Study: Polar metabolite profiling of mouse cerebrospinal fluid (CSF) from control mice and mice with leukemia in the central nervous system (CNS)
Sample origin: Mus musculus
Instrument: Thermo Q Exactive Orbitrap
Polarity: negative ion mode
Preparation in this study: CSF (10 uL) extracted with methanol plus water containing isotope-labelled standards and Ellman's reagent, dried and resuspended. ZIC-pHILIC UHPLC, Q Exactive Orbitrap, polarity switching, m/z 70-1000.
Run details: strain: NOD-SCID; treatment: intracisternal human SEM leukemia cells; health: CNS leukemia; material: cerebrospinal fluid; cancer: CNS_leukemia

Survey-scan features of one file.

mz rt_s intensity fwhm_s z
203.001 695 6.5e5 10 -
190.036 695 5.7e5 21 -
197.995 695 4.9e5 16 -
335.027 695 4.7e5 5 -
334.986 696 5.9e5 12 -
149.009 697 4.9e6 13 -
365.017 697 2.1e6 11 -
280.961 697 1.4e6 8 -
277.001 697 9.0e5 8 -
319.012 697 5.6e5 13 -
262.057 697 5.5e5 13 -
460.901 697 5.2e5 34 -
139.051 697 4.8e5 13 -
364.021 697 4.8e5 11 -
446.955 697 4.7e5 13 -
334.990 697 4.5e5 11 -
135.986 697 4.4e5 35 -
259.985 698 8.0e5 4 -
262.025 698 7.7e5 13 -
290.021 698 4.4e5 12 -
404.029 698 3.0e6 18 1
264.073 698 1.0e6 11 -
403.033 698 9.6e5 13 -
197.978 698 8.7e5 26 -
119.003 698 7.9e5 8 -
316.012 698 7.7e5 11 -
235.046 698 7.1e5 9 -
306.047 698 6.6e5 12 -
351.069 698 5.6e5 14 -
166.054 698 4.9e5 26 -
160.025 698 4.5e5 22 -
265.057 699 8.0e5 11 -
219.015 700 3.1e6 13 -
273.025 700 2.0e6 11 1
339.057 700 8.7e5 20 -
197.996 700 7.9e5 16 -
200.986 700 4.9e5 11 -
151.994 700 4.3e5 24 -
395.028 701 2.1e6 14 -
153.990 701 5.8e5 16 -
